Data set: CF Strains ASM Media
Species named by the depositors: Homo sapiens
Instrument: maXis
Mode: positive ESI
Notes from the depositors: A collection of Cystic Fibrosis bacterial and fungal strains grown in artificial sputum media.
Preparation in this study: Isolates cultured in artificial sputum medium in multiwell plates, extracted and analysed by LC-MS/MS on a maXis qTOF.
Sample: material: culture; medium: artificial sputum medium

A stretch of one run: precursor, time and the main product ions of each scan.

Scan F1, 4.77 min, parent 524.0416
strong (>30%): 361.0843 389.0744 390.0836 407.0856
medium (5-30%): 205.0759 234.0740 262.0700 273.0658 293.0895 301.0621 319.0719 329.0557 330.0463 371.0622

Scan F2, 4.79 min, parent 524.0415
strong (>30%): 273.0637 361.0824 389.0788 390.0830 407.0911
medium (5-30%): 217.0838 219.0219 261.0737 293.0952 301.0602 319.0750 329.0501 330.0581 524.0377

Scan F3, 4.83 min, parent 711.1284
strong (>30%): 207.0541 225.0650 317.0444
medium (5-30%): 208.0795 219.1479 255.0448 263.0088 269.0261 273.0516 299.0297 317.0887 385.0691 435.1054 561.0434

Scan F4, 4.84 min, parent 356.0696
strong (>30%): 179.0625 207.0561 208.0617 225.0627 255.0443 273.0534
medium (5-30%): 180.0565 184.1338 211.0868 237.0366 253.0422 281.0272 287.0342 299.0350

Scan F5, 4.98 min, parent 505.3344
strong (>30%): 505.3352
medium (5-30%): 154.0666 184.1660 191.0983 197.0688 223.0441 233.1634 254.1657 281.0052 283.1870 308.0808 313.0764 352.1892 412.1032

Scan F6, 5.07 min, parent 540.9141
strong (>30%): 352.9464 354.9451 379.0334 381.0296 540.9124
medium (5-30%): 153.0007 200.9541 202.9511 210.0676 274.0308 353.9523 355.9511 380.0399 382.0351

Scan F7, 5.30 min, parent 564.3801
strong (>30%): 81.0322 125.0564 195.1199 200.1754 202.1037 250.1753 266.8148 284.0603 293.1543 389.0846 400.1768 470.0817 561.3326 564.3753

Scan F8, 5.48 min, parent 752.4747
strong (>30%): 266.1516
medium (5-30%): 151.0089 160.9064 164.9305 184.0769 204.1069 267.1603 281.1667 332.1946 394.3018 509.3198 553.0468 583.0053 713.9826

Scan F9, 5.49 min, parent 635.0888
strong (>30%): 383.0673
medium (5-30%): 174.1519 355.0660 356.0735 384.0691 402.0805 472.1255 473.1383 518.0347 519.0354 520.0289 521.0322 589.0881 609.0876

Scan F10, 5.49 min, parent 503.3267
strong (>30%): 244.1687 245.1700 260.1644
medium (5-30%): 115.0399 172.0779 184.0743 186.1068 200.1420 202.1097 242.1539 244.0294 261.1694 327.0268 389.1166

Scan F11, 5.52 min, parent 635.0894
strong (>30%): 383.0673 384.0704
medium (5-30%): 104.0395 276.2914 310.6820 355.0677 384.1523 403.1252 431.1182 447.1385 472.1304 494.0190 518.0262 521.0508

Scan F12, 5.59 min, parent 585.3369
strong (>30%): 216.1227
medium (5-30%): 115.0398 124.1202 217.1319 241.1745 250.0623 303.9426 324.2110 345.1477 350.2234 364.0685 457.0370 583.2560 585.3369

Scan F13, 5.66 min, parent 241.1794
strong (>30%): 159.0675 172.0757
medium (5-30%): 89.0408 117.0679 135.0776 144.0472 160.0769 184.0769 185.0816 186.0863 197.0688 200.1054 211.0578 226.0759

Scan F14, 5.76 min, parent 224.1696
strong (>30%): 179.0598
medium (5-30%): 97.9906 98.9848 103.0545 152.0493 156.0668 180.0613 184.0015 184.0755 196.0630 197.0730 207.0554 208.0549 212.0596

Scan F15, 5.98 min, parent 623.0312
strong (>30%): 540.0078 558.0179 623.0301
medium (5-30%): 203.7802 233.1631 274.9315 289.9434 351.9555 415.9764 455.9825 464.2339 475.9917 477.9878 540.9974

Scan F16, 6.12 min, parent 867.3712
strong (>30%): 453.1671 454.1707
medium (5-30%): 437.1954 455.1755 456.2559
weak (<5%): 116.0806 173.1592 184.0716 295.1118 399.0410 451.2888 452.3240 577.8192 641.3353

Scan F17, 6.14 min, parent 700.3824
strong (>30%): 286.1799
medium (5-30%): 184.0722 198.0999 260.0688 286.7036 287.1842 288.1960 289.1963 352.9506 437.1957 438.2005 477.2074 570.0850 613.0009

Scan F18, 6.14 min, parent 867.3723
strong (>30%): 437.1935 453.1694 454.1692
medium (5-30%): 120.0853 313.8718 354.6519 389.2263 418.8902 449.8034 454.2326 455.1754 457.1436 692.9415 837.0277

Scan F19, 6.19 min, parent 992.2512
strong (>30%): 437.1931 438.1965
medium (5-30%): 146.9821 163.0644 175.0343 176.0905 318.9172 322.7305 442.1084 550.9775 578.0521 581.0435 690.0084 701.3070

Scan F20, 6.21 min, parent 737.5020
strong (>30%): 437.1929 737.4979
medium (5-30%): 115.0761 118.0269 242.1542 247.0820 326.2614 390.8909 438.1935 505.0998 534.7723 539.5916 590.1500 701.0233

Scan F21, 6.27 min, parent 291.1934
strong (>30%): 159.0673 160.0709 173.0777 187.0949 289.1992
medium (5-30%): 51.9545 158.0606 162.0559 163.0596 172.0744 175.0646 186.0900 201.1049 224.1135

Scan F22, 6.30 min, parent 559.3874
strong (>30%): 270.1841 272.2016 273.2005 288.1957 421.1038
medium (5-30%): 159.0645 241.0639 271.1920 289.1969 346.0505 361.0775 362.0849 389.0736 422.1049

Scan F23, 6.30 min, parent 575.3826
strong (>30%): 288.1940 289.1973
medium (5-30%): 86.0962 120.0787 131.0077 136.0078 151.0441 164.9202 232.1808 290.2077 305.1139 328.7650 330.2119 405.0751

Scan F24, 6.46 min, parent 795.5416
strong (>30%): 795.5417
medium (5-30%): 116.0849 147.1124 269.1060 291.0924 406.9059 451.1723 458.2534 585.4077 588.4369 606.5654 618.2881 624.2834 648.0579

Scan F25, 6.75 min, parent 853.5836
strong (>30%): 853.5853
medium (5-30%): 118.1003 159.1210 201.1244 263.0907 320.2177 459.2596 499.2505 518.3210 519.3211 567.8701 570.2537 605.1607 798.5616

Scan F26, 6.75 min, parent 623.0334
strong (>30%): 455.9897 477.9903 540.0021 621.4151 623.0304
medium (5-30%): 254.9425 264.2592 373.9664 393.9731 413.9760 415.9721 554.3608 558.0067 564.2426

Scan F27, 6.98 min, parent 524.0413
strong (>30%): 389.0788 390.0775 407.0838 524.0357
medium (5-30%): 104.1065 124.9344 150.0589 184.0719 239.0185 261.0603 320.2252 330.0595 384.1837 392.0623

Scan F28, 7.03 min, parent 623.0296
strong (>30%): 540.0067 623.0288
medium (5-30%): 125.1301 208.9622 248.9153 283.0204 289.0038 339.2958 393.9864 413.9691 461.2582 477.9854 541.0085 558.0149

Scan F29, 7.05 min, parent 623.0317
strong (>30%): 283.0176 351.9508 393.9654 413.9753 415.9709 477.9900 540.0067 558.0169 623.0298
medium (5-30%): 87.9954 341.3011 342.3103 443.2506 455.9897

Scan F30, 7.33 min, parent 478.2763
strong (>30%): 341.3037 478.2803
medium (5-30%): 97.1032 132.0932 142.0597 179.1135 204.9742 213.1133 238.1222 240.1664 267.2247 298.2242 351.1457 422.2066
